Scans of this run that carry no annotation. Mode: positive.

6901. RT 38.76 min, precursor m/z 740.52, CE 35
599.46 = 999

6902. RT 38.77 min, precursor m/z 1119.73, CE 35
455.53 = 814; 607.32 = 262; 655.36 = 954; 841.29 = 956; 846.56 = 221; 859.12 = 999; 955.30 = 835; 957.63 = 238
1055.50 = 930

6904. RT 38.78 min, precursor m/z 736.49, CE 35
595.36 = 999

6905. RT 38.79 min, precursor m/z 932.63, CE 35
575.29 = 838; 604.77 = 999; 653.36 = 902; 770.27 = 407; 834.21 = 134; 843.87 = 516; 872.11 = 179; 873.04 = 435
875.34 = 429

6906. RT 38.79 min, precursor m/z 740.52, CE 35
599.40 = 999

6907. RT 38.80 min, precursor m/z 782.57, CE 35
443.48 = 204; 448.59 = 277; 502.25 = 999; 520.51 = 754; 611.19 = 222; 613.94 = 217; 620.36 = 432; 707.55 = 429
736.24 = 365; 770.66 = 846

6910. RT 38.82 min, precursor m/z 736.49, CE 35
595.31 = 999

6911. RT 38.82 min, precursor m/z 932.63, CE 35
323.51 = 341; 470.91 = 118; 502.98 = 300; 538.35 = 457; 634.92 = 408; 653.09 = 999; 654.60 = 360; 681.26 = 329
780.52 = 180; 885.98 = 291

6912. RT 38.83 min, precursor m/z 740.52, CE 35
599.39 = 999

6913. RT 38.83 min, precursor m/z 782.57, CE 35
502.50 = 999; 520.48 = 471; 641.42 = 473; 642.54 = 367; 672.62 = 172; 738.06 = 246; 750.80 = 180; 760.26 = 202
764.29 = 352; 767.43 = 290

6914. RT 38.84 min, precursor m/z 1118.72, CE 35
485.33 = 185; 497.23 = 333; 777.58 = 362; 811.11 = 187; 841.45 = 999; 921.44 = 211; 961.06 = 998; 971.33 = 199
1102.64 = 586

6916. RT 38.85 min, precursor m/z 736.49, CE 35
595.31 = 999

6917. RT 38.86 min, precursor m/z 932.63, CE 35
311.27 = 899; 593.66 = 903; 683.48 = 252; 718.60 = 199; 760.32 = 827; 852.38 = 584; 875.31 = 999; 886.38 = 616
890.81 = 284; 913.10 = 199

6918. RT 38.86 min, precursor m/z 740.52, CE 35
599.37 = 999

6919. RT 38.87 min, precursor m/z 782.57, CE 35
265.54 = 163; 502.36 = 999; 504.57 = 191; 555.22 = 166; 596.52 = 310; 641.26 = 230; 689.48 = 202; 707.67 = 372
736.14 = 781; 746.49 = 333

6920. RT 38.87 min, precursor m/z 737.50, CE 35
596.27 = 999

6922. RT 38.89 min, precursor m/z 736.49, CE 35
595.32 = 999

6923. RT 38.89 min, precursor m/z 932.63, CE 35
513.06 = 552; 591.30 = 655; 683.39 = 294; 688.84 = 86; 778.29 = 999; 809.42 = 284; 914.36 = 365

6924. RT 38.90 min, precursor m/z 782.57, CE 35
471.12 = 189; 502.28 = 999; 503.42 = 182; 504.50 = 228; 520.43 = 239; 596.52 = 195; 636.13 = 284; 693.99 = 292
695.16 = 192; 764.07 = 210

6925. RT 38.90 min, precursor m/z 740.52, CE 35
599.47 = 999

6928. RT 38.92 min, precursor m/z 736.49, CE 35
595.34 = 999

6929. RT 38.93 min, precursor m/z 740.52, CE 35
599.38 = 999

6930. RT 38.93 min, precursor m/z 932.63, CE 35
307.24 = 107; 314.37 = 257; 429.64 = 421; 535.09 = 126; 605.33 = 504; 621.46 = 304; 628.21 = 107; 653.43 = 599
655.36 = 238; 914.73 = 999

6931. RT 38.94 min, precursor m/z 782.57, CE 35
477.73 = 845; 502.39 = 692; 610.51 = 919; 626.27 = 270; 651.42 = 849; 733.97 = 439; 736.13 = 390; 743.13 = 768
759.85 = 619; 766.57 = 999

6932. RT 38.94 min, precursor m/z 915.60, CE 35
348.03 = 325; 360.25 = 215; 422.41 = 358; 544.01 = 439; 734.28 = 249; 753.22 = 294; 782.08 = 269; 795.84 = 999
817.60 = 280; 830.15 = 238

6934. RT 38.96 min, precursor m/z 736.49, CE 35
595.38 = 999

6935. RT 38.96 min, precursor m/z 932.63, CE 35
492.45 = 522; 548.39 = 222; 681.39 = 999; 722.67 = 330; 770.61 = 356; 842.37 = 312; 852.81 = 184; 900.60 = 431
909.16 = 493; 914.56 = 553

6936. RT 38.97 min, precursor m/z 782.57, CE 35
414.84 = 90; 443.32 = 167; 502.48 = 999; 520.28 = 270; 609.16 = 246; 623.68 = 114; 641.64 = 311; 685.67 = 99
736.15 = 296; 741.94 = 113

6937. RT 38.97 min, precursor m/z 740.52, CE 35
599.41 = 999

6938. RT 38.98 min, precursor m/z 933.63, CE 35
301.21 = 137; 371.97 = 237; 470.45 = 707; 595.20 = 533; 655.38 = 290; 675.73 = 139; 688.59 = 332; 771.58 = 197
824.33 = 476; 900.16 = 999

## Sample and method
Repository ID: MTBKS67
